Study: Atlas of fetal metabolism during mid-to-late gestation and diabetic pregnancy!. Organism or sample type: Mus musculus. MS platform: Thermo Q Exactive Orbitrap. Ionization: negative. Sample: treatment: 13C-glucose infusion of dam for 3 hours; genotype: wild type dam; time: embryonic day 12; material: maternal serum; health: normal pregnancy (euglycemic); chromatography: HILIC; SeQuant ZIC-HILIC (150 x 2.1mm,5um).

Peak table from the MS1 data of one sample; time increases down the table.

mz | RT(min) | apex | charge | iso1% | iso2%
258.9468 | 20.37 | 1.3e4 | - | - | -
174.9657 | 20.37 | 1.0e4 | - | - | -
182.9346 | 20.43 | 8.3e4 | - | - | -
332.8949 | 20.43 | 4.5e4 | - | - | -
184.9314 | 20.43 | 2.7e4 | - | - | -
147.0284 | 20.43 | 9.2e3 | - | - | -
287.8788 | 20.43 | 8.8e3 | - | - | -
329.9231 | 20.49 | 3.5e4 | - | - | -
78.9575 | 20.49 | 1.5e4 | - | - | -
256.9150 | 20.67 | 1.5e4 | - | - | -
182.9886 | 20.73 | 7.6e4 | - | - | -
234.9315 | 20.73 | 2.2e4 | - | - | -
182.9988 | 20.73 | 1.2e4 | - | - | -
183.0279 | 20.78 | 7.7e4 | - | - | -
185.0261 | 20.78 | 2.5e4 | - | - | -
133.0167 | 20.78 | 1.7e4 | - | - | -
79.9554 | 20.78 | 1.0e4 | - | - | -
566.8383 | 20.84 | 8.3e3 | - | - | -
492.8589 | 20.90 | 1.1e4 | - | - | -
414.8821 | 20.90 | 9.0e3 | - | - | -
173.1169 | 20.90 | 9.0e3 | - | - | -
182.9545 | 21.01 | 6.7e4 | - | - | -
182.9302 | 21.08 | 3.6e4 | - | - | -
250.9466 | 21.19 | 3.1e5 | - | - | -
182.9357 | 21.19 | 8.4e4 | - | - | -
184.9325 | 21.19 | 2.7e4 | - | - | -
194.9631 | 21.19 | 2.0e4 | - | - | -
182.8983 | 21.31 | 7.0e4 | - | - | -
184.8933 | 21.31 | 2.4e4 | - | - | -
198.9482 | 21.31 | 2.2e4 | - | - | -
185.0280 | 21.31 | 2.2e4 | - | - | -
182.9265 | 21.31 | 1.0e4 | - | - | -
129.0370 | 21.37 | 8.3e3 | - | - | -
232.9484 | 21.42 | 2.7e4 | - | - | -
328.8866 | 21.42 | 2.2e4 | - | - | -
94.9687 | 21.42 | 1.4e4 | - | - | -
154.9582 | 21.48 | 7.5e4 | - | - | -
182.9796 | 21.48 | 2.6e4 | - | - | -
182.9466 | 21.48 | 2.5e4 | - | - | -
156.0109 | 21.48 | 8.0e3 | - | - | -
348.8598 | 21.54 | 1.7e4 | - | - | -
290.9266 | 21.54 | 9.9e3 | - | - | -
117.0392 | 21.54 | 8.9e3 | - | - | -
133.0854 | 21.54 | 8.3e3 | - | - | -
415.8426 | 21.54 | 8.0e3 | - | - | -
372.8749 | 21.60 | 2.3e4 | - | - | -
256.9013 | 21.60 | 9.3e3 | - | - | -
388.8902 | 21.60 | 8.3e3 | - | - | -
183.0295 | 21.65 | 6.3e4 | - | - | -
212.9491 | 21.65 | 2.5e4 | - | - | -
292.9153 | 21.65 | 2.4e4 | - | - | -
182.9982 | 21.65 | 1.8e4 | - | - | -
288.0693 | 21.65 | 1.3e4 | - | - | -
126.0545 | 21.65 | 9.0e3 | - | - | -
116.0782 | 21.65 | 8.7e3 | - | - | -
182.9396 | 21.71 | 3.3e4 | - | - | -
252.9428 | 21.71 | 3.1e4 | - | - | -
184.9356 | 21.71 | 1.0e4 | - | - | -
172.9689 | 21.82 | 3.0e5 | - | - | -
232.9359 | 21.82 | 1.6e4 | - | - | -
169.0856 | 21.82 | 1.4e4 | - | - | -
245.9765 | 21.82 | 1.2e4 | - | - | -
412.8674 | 21.82 | 9.8e3 | - | - | -
287.8790 | 21.82 | 8.3e3 | - | - | -
142.9945 | 21.82 | 8.2e3 | - | - | -
350.8931 | 21.88 | 1.3e4 | - | - | -
370.8412 | 21.88 | 1.0e4 | - | - | -
525.9711 | 21.88 | 8.6e3 | - | - | -
272.9286 | 21.94 | 1.1e4 | - | - | -
412.9847 | 21.94 | 8.7e3 | - | - | -
234.9561 | 22.00 | 9.1e3 | - | - | -
152.9820 | 22.05 | 3.2e4 | - | - | -
94.9689 | 22.05 | 1.6e4 | - | - | -
76.9898 | 22.05 | 1.4e4 | - | - | -
183.0278 | 22.11 | 6.9e4 | - | - | -
150.9365 | 22.11 | 1.8e4 | - | - | -
228.9265 | 22.11 | 1.4e4 | - | - | -
328.9237 | 22.17 | 2.1e5 | - | - | -
182.9461 | 22.17 | 2.4e4 | - | - | -
184.9853 | 22.17 | 2.3e4 | - | - | -
370.8915 | 22.17 | 1.6e4 | - | - | -
216.9144 | 22.17 | 1.4e4 | - | - | -
174.9730 | 22.17 | 1.1e4 | - | - | -
184.9424 | 22.17 | 8.2e3 | - | - | -
182.9430 | 22.22 | 1.7e4 | - | - | -
152.9256 | 22.22 | 9.2e3 | - | - | -
94.9550 | 22.22 | 8.2e3 | - | - | -
276.9250 | 22.29 | 2.4e4 | - | - | -
136.9478 | 22.29 | 1.3e4 | - | - | -
176.9344 | 22.34 | 3.4e4 | - | - | -
152.9696 | 22.34 | 1.1e4 | - | - | -
447.9943 | 22.34 | 1.0e4 | - | - | -
182.8959 | 22.40 | 5.9e4 | - | - | -
168.9596 | 22.46 | 5.3e4 | - | - | -
112.9343 | 22.51 | 2.1e4 | - | - | -
95.0235 | 22.51 | 8.8e3 | - | - | -
243.9794 | 22.57 | 3.5e4 | - | - | -
83.0235 | 22.57 | 2.6e4 | - | - | -
272.9154 | 22.57 | 2.2e4 | - | - | -
75.9931 | 22.57 | 1.2e4 | - | - | -
100.0025 | 22.57 | 8.1e3 | - | - | -
182.8977 | 22.63 | 7.2e4 | - | - | -
188.9531 | 22.63 | 2.8e4 | - | - | -
132.9827 | 22.63 | 2.8e4 | - | - | -
190.9174 | 22.63 | 2.7e4 | - | - | -
322.8608 | 22.63 | 1.2e4 | - | - | -
266.0371 | 22.63 | 1.2e4 | - | - | -
94.9627 | 22.63 | 8.3e3 | - | - | -
90.9698 | 22.68 | 2.8e5 | - | - | -
156.9416 | 22.68 | 2.4e5 | - | - | -
140.9640 | 22.68 | 1.4e5 | 1 | 13 | 15
74.9923 | 22.68 | 7.8e4 | - | - | -
134.9595 | 22.68 | 6.1e4 | - | - | -
148.9603 | 22.68 | 4.5e4 | 1 | 15 | 17
256.8896 | 22.68 | 3.2e4 | - | - | -
158.9745 | 22.68 | 2.5e4 | - | - | -
214.9325 | 22.68 | 2.4e4 | - | - | -
305.9932 | 22.68 | 1.8e4 | - | - | -
172.9752 | 22.68 | 1.8e4 | - | - | -
174.9398 | 22.68 | 1.4e4 | - | - | -
284.0475 | 22.68 | 1.3e4 | - | - | -
240.0212 | 22.68 | 1.3e4 | - | - | -
164.9380 | 22.68 | 1.0e4 | - | - | -
99.0184 | 22.68 | 9.4e3 | - | - | -
222.9138 | 22.74 | 1.4e5 | - | - | -
114.9500 | 22.74 | 5.8e4 | - | - | -
109.0391 | 22.74 | 3.8e4 | - | - | -
268.0702 | 22.74 | 2.7e4 | - | - | -
136.0500 | 22.74 | 2.3e4 | - | - | -
125.0340 | 22.74 | 2.1e4 | - | - | -
113.0340 | 22.74 | 1.8e4 | - | - | -
168.9473 | 22.74 | 1.6e4 | - | - | -
290.0157 | 22.74 | 1.5e4 | - | - | -
238.9474 | 22.74 | 1.4e4 | - | - | -
97.0391 | 22.74 | 1.4e4 | - | - | -
114.0181 | 22.74 | 1.2e4 | - | - | -
82.0283 | 22.74 | 9.9e3 | - | - | -
107.0235 | 22.74 | 9.3e3 | - | - | -
140.0450 | 22.74 | 9.0e3 | - | - | -
110.0344 | 22.74 | 8.4e3 | - | - | -
200.9317 | 22.74 | 8.2e3 | - | - | -
126.0293 | 22.74 | 8.1e3 | - | - | -
179.0546 | 22.79 | 5.1e4 | - | - | -
106.0395 | 22.79 | 5.1e4 | - | - | -
121.0391 | 22.79 | 1.8e4 | - | - | -
132.0551 | 22.79 | 1.4e4 | - | - | -
123.0548 | 22.79 | 1.1e4 | - | - | -
135.0647 | 22.79 | 1.0e4 | - | - | -
272.9211 | 22.79 | 8.7e3 | - | - | -
87.0184 | 22.79 | 8.5e3 | - | - | -
235.1202 | 22.85 | 1.5e5 | 1 | 12 | -
292.1909 | 22.85 | 7.8e4 | 1 | 24 | -
339.1984 | 22.85 | 5.2e4 | 1 | 16 | -
221.1534 | 22.85 | 4.9e4 | - | - | -
312.0099 | 22.85 | 4.0e4 | - | - | -
253.1435 | 22.85 | 2.8e4 | - | - | -
264.1595 | 22.85 | 2.7e4 | - | - | -
274.1804 | 22.85 | 2.6e4 | - | - | -
124.0388 | 22.85 | 1.1e4 | - | - | -
327.9837 | 22.85 | 8.9e3 | - | - | -
311.1675 | 22.91 | 2.3e5 | 1 | 17 | -
325.1829 | 22.91 | 1.9e5 | 1 | 21 | 5
297.1517 | 22.91 | 8.5e4 | 1 | 21 | -
182.9872 | 22.91 | 7.9e4 | - | - | -
294.2426 | 22.91 | 4.1e4 | - | - | -
182.9465 | 22.91 | 3.2e4 | - | - | -
276.1957 | 22.91 | 3.1e4 | - | - | -
148.9509 | 22.91 | 2.2e4 | - | - | -
235.1326 | 22.91 | 2.1e4 | - | - | -
117.9271 | 22.91 | 2.0e4 | - | - | -
236.1645 | 22.91 | 1.9e4 | - | - | -
207.1377 | 22.91 | 1.9e4 | - | - | -
291.1991 | 22.91 | 1.8e4 | - | - | -
498.8267 | 22.91 | 1.6e4 | - | - | -
226.1799 | 22.91 | 1.6e4 | - | - | -
436.8254 | 22.91 | 1.5e4 | - | - | -
299.2579 | 22.91 | 1.4e4 | - | - | -
316.0435 | 22.91 | 1.4e4 | - | - | -
234.1487 | 22.91 | 1.4e4 | - | - | -
330.8584 | 22.91 | 1.3e4 | - | - | -
372.9133 | 22.91 | 1.2e4 | - | - | -
285.2694 | 22.91 | 9.0e3 | - | - | -
194.9044 | 22.96 | 9.9e4 | - | - | -
189.1302 | 22.96 | 6.8e4 | - | - | -
392.8618 | 22.96 | 5.9e4 | 1 | 19 | -
490.8719 | 22.96 | 4.3e4 | - | - | -
414.8435 | 22.96 | 4.1e4 | - | - | -
265.1470 | 22.96 | 3.8e4 | - | - | -
492.8699 | 22.96 | 3.1e4 | - | - | -
272.0177 | 22.96 | 2.7e4 | - | - | -
330.9204 | 22.96 | 2.4e4 | - | - | -
488.8753 | 22.96 | 2.2e4 | - | - | -
277.1832 | 22.96 | 2.1e4 | - | - | -
156.9534 | 22.96 | 1.9e4 | - | - | -
248.1645 | 22.96 | 1.8e4 | - | - | -
207.0107 | 22.96 | 1.5e4 | - | - | -
195.1014 | 22.96 | 1.5e4 | - | - | -
496.8350 | 22.96 | 1.3e4 | - | - | -
525.9711 | 22.96 | 1.0e4 | - | - | -
406.9006 | 23.02 | 1.9e5 | 1 | 19 | 10
232.9234 | 23.02 | 1.2e5 | - | - | -
154.9457 | 23.02 | 9.4e4 | - | - | -
235.1803 | 23.02 | 9.1e4 | 1 | 15 | -
173.9560 | 23.02 | 8.5e4 | 1 | 14 | -
174.9532 | 23.02 | 6.0e4 | - | - | -
134.9715 | 23.02 | 5.1e4 | - | - | -
194.9386 | 23.02 | 4.7e4 | - | - | -
182.9299 | 23.02 | 3.8e4 | - | - | -
247.1804 | 23.02 | 2.9e4 | - | - | -
278.1862 | 23.02 | 2.8e4 | - | - | -
160.0752 | 23.02 | 2.0e4 | - | - | -
133.0641 | 23.02 | 2.0e4 | - | - | -
94.9754 | 23.02 | 1.8e4 | - | - | -
182.9443 | 23.02 | 1.8e4 | - | - | -
485.1319 | 23.02 | 1.7e4 | - | - | -
233.9230 | 23.02 | 1.6e4 | - | - | -
499.1472 | 23.02 | 1.4e4 | - | - | -
388.8901 | 23.02 | 1.2e4 | - | - | -
166.0454 | 23.02 | 1.2e4 | - | - | -
155.9453 | 23.02 | 1.1e4 | - | - | -
432.8968 | 23.02 | 8.3e3 | - | - | -
182.9342 | 23.08 | 1.0e5 | - | - | -
182.8971 | 23.08 | 9.2e4 | - | - | -
233.1898 | 23.08 | 3.9e4 | - | - | -
123.9005 | 23.08 | 3.9e4 | - | - | -
248.9721 | 23.08 | 3.6e4 | - | - | -
310.9008 | 23.08 | 3.1e4 | - | - | -
184.8937 | 23.08 | 3.0e4 | - | - | -
94.9544 | 23.08 | 3.0e4 | - | - | -
94.9683 | 23.08 | 2.9e4 | - | - | -
484.8775 | 23.08 | 2.8e4 | 1 | 25 | -
105.9343 | 23.08 | 2.6e4 | - | - | -
182.9812 | 23.08 | 2.4e4 | - | - | -
125.8985 | 23.08 | 1.7e4 | - | - | -
272.8821 | 23.08 | 1.5e4 | - | - | -
167.0809 | 23.08 | 1.5e4 | - | - | -
107.9325 | 23.08 | 1.3e4 | - | - | -
292.8903 | 23.08 | 1.2e4 | - | - | -
210.9303 | 23.08 | 1.2e4 | - | - | -
174.9455 | 23.08 | 1.1e4 | - | - | -
234.9204 | 23.08 | 1.1e4 | - | - | -
115.0497 | 23.08 | 1.1e4 | - | - | -
329.2868 | 23.08 | 9.8e3 | - | - | -
184.9943 | 23.08 | 9.2e3 | - | - | -
588.8510 | 23.08 | 8.7e3 | - | - | -
76.9685 | 23.13 | 1.4e5 | - | - | -
191.0182 | 23.13 | 1.4e5 | 1 | 23 | -
235.9523 | 23.13 | 4.8e4 | - | - | -
208.9333 | 23.13 | 3.1e4 | - | - | -
163.1111 | 23.13 | 2.5e4 | - | - | -
167.1174 | 23.13 | 2.5e4 | - | - | -
510.8733 | 23.13 | 1.6e4 | - | - | -
219.1390 | 23.13 | 1.5e4 | - | - | -
183.0799 | 23.13 | 1.4e4 | - | - | -
458.8371 | 23.13 | 1.2e4 | - | - | -
632.1701 | 23.13 | 1.1e4 | - | - | -
136.0388 | 23.13 | 8.1e3 | - | - | -
343.0619 | 23.19 | 4.6e4 | - | - | -
358.8790 | 23.19 | 3.7e4 | 1 | 30 | -
420.8531 | 23.19 | 1.4e4 | - | - | -
147.0283 | 23.19 | 1.2e4 | - | - | -
166.0603 | 23.19 | 1.2e4 | - | - | -
195.9044 | 23.19 | 1.2e4 | - | - | -
121.0643 | 23.19 | 1.0e4 | - | - | -
286.9108 | 23.19 | 9.2e3 | - | - | -
96.9759 | 23.25 | 9.5e4 | - | - | -
120.0438 | 23.25 | 3.8e4 | - | - | -
376.8892 | 23.25 | 1.1e4 | - | - | -
171.9988 | 23.25 | 9.0e3 | - | - | -
411.0880 | 23.30 | 7.0e4 | 1 | 21 | -
184.9333 | 23.30 | 3.2e4 | - | - | -
127.9466 | 23.30 | 1.6e4 | - | - | -
193.0248 | 23.30 | 1.5e4 | - | - | -
436.8555 | 23.30 | 1.3e4 | - | - | -
306.0752 | 23.30 | 9.4e3 | - | - | -
135.9434 | 23.37 | 2.8e5 | - | - | -
182.9370 | 23.37 | 1.0e5 | - | - | -
158.9101 | 23.37 | 2.2e4 | - | - | -
166.0307 | 23.37 | 1.7e4 | - | - | -
414.8739 | 23.37 | 1.7e4 | - | - | -
169.0855 | 23.37 | 1.4e4 | - | - | -
396.8633 | 23.37 | 1.4e4 | - | - | -
336.8971 | 23.42 | 8.6e4 | 1 | 25 | 16
169.1333 | 23.42 | 9.1e3 | - | - | -
111.0072 | 23.42 | 9.0e3 | - | - | -
182.9298 | 23.48 | 4.6e4 | - | - | -
182.9784 | 23.48 | 2.7e4 | - | - | -
94.9695 | 23.48 | 2.5e4 | - | - | -
160.9099 | 23.48 | 2.4e4 | - | - | -
94.9822 | 23.48 | 2.0e4 | - | - | -
186.9320 | 23.48 | 1.3e4 | - | - | -
88.9864 | 23.48 | 8.5e3 | - | - | -
114.9346 | 23.55 | 8.0e4 | - | - | -
116.9328 | 23.55 | 3.3e4 | - | - | -
182.9974 | 23.55 | 3.1e4 | - | - | -
165.9960 | 23.55 | 1.5e4 | - | - | -
182.9821 | 23.55 | 1.5e4 | - | - | -
126.9034 | 23.55 | 1.3e4 | - | - | -
169.0852 | 23.61 | 1.3e4 | - | - | -
518.8471 | 23.61 | 1.2e4 | - | - | -
156.0109 | 23.61 | 9.9e3 | - | - | -
94.9887 | 23.67 | 3.2e4 | - | - | -
123.0435 | 23.67 | 1.1e4 | - | - | -
77.9680 | 23.67 | 9.0e3 | - | - | -
279.9054 | 23.67 | 8.7e3 | - | - | -
182.9558 | 23.72 | 1.0e5 | - | - | -
184.9854 | 23.72 | 3.4e4 | - | - | -
335.9007 | 23.72 | 2.4e4 | - | - | -
136.9897 | 23.72 | 9.4e3 | - | - | -
162.0758 | 23.72 | 8.3e3 | - | - | -
182.9372 | 23.79 | 1.2e5 | - | - | -
184.9364 | 23.79 | 3.8e4 | - | - | -
94.9685 | 23.79 | 3.3e4 | - | - | -
357.8824 | 23.79 | 1.2e4 | - | - | -
184.9315 | 23.85 | 3.5e4 | - | - | -
139.9365 | 23.85 | 2.3e4 | - | - | -
237.1332 | 23.85 | 1.4e4 | - | - | -
135.0646 | 23.85 | 8.5e3 | - | - | -
182.9347 | 23.91 | 1.2e5 | - | - | -
396.0240 | 23.91 | 2.4e4 | - | - | -
183.0284 | 23.97 | 9.3e4 | - | - | -
184.9510 | 23.97 | 3.0e4 | - | - | -
95.0036 | 23.97 | 2.7e4 | - | - | -
96.9832 | 23.97 | 2.2e4 | - | - | -
398.0192 | 23.97 | 1.1e4 | - | - | -
291.1989 | 24.03 | 9.7e3 | - | - | -
132.0286 | 24.03 | 8.9e3 | - | - | -
458.8806 | 24.03 | 8.5e3 | - | - | -
137.9389 | 24.09 | 1.6e5 | - | - | -
79.9554 | 24.09 | 2.3e4 | - | - | -
343.9934 | 24.09 | 9.2e3 | - | - | -
562.8541 | 24.09 | 8.8e3 | - | - | -
185.0554 | 24.09 | 8.3e3 | - | - | -
94.9689 | 24.15 | 3.0e4 | - | - | -
440.8703 | 24.15 | 2.6e4 | - | - | -
137.0259 | 24.15 | 2.2e4 | - | - | -
183.0026 | 24.21 | 9.6e3 | - | - | -
282.2791 | 24.21 | 8.2e3 | - | - | -
182.9788 | 24.27 | 3.4e4 | - | - | -
379.9075 | 24.27 | 1.9e4 | - | - | -
167.0522 | 24.27 | 1.6e4 | - | - | -
221.0807 | 24.27 | 1.1e4 | - | - | -
94.9837 | 24.27 | 9.3e3 | - | - | -
184.9764 | 24.27 | 8.8e3 | - | - | -
380.9040 | 24.33 | 4.1e4 | 1 | 30 | -
166.0312 | 24.33 | 1.5e4 | - | - | -
110.0595 | 24.33 | 9.4e3 | - | - | -
483.8805 | 24.33 | 8.9e3 | - | - | -
182.9378 | 24.39 | 7.8e4 | - | - | -
259.9197 | 24.39 | 3.3e4 | - | - | -
439.8738 | 24.39 | 1.4e4 | - | - | -
401.8891 | 24.39 | 8.9e3 | - | - | -
462.8524 | 24.45 | 1.2e4 | - | - | -
424.9108 | 24.45 | 1.1e4 | - | - | -
458.8806 | 24.45 | 9.7e3 | - | - | -
380.8608 | 24.51 | 1.1e4 | - | - | -
299.2579 | 24.51 | 9.9e3 | - | - | -
182.9900 | 24.57 | 1.1e5 | - | - | -
184.9871 | 24.57 | 3.9e4 | - | - | -
302.9268 | 24.57 | 2.6e4 | - | - | -
166.0755 | 24.57 | 2.1e4 | - | - | -
88.0469 | 24.57 | 8.4e3 | - | - | -
182.8959 | 24.63 | 9.6e4 | - | - | -
182.9548 | 24.69 | 9.2e4 | - | - | -
94.9544 | 24.69 | 1.8e4 | - | - | -
139.0748 | 24.69 | 9.7e3 | - | - | -
109.0027 | 24.69 | 8.7e3 | - | - | -
184.9517 | 24.75 | 2.9e4 | - | - | -
421.1669 | 24.75 | 9.9e3 | - | - | -
126.0908 | 24.75 | 8.2e3 | - | - | -
182.9872 | 24.81 | 9.8e4 | - | - | -
182.9300 | 24.81 | 3.5e4 | - | - | -
169.0857 | 24.81 | 1.8e4 | - | - | -
194.9046 | 24.81 | 1.2e4 | - | - | -
502.8445 | 24.81 | 1.0e4 | - | - | -
106.0394 | 24.81 | 1.0e4 | - | - | -
99.0066 | 24.81 | 9.9e3 | - | - | -
469.0107 | 24.81 | 8.2e3 | - | - | -
136.0388 | 24.81 | 8.1e3 | - | - | -
94.9914 | 24.87 | 4.7e4 | - | - | -
184.8946 | 24.87 | 2.4e4 | - | - | -
167.0522 | 24.87 | 1.7e4 | - | - | -
183.0294 | 24.93 | 7.7e4 | - | - | -
182.9810 | 24.93 | 1.9e4 | - | - | -
163.0750 | 24.93 | 1.0e4 | - | - | -
540.8294 | 24.93 | 1.0e4 | - | - | -
142.9945 | 24.93 | 8.6e3 | - | - | -
187.1323 | 24.99 | 1.1e4 | - | - | -
185.0257 | 25.05 | 3.2e4 | - | - | -
244.1179 | 25.05 | 8.1e3 | - | - | -
154.0493 | 25.05 | 8.1e3 | - | - | -
227.1639 | 25.05 | 8.0e3 | - | - | -
166.0600 | 25.11 | 1.5e4 | - | - | -
201.1118 | 25.11 | 8.3e3 | - | - | -
301.9304 | 25.17 | 1.6e4 | - | - | -
480.8627 | 25.17 | 1.2e4 | - | - | -
263.9459 | 25.17 | 1.0e4 | - | - | -
183.0018 | 25.17 | 9.1e3 | - | - | -
280.2059 | 25.17 | 8.0e3 | - | - | -
182.8979 | 25.23 | 7.3e4 | - | - | -
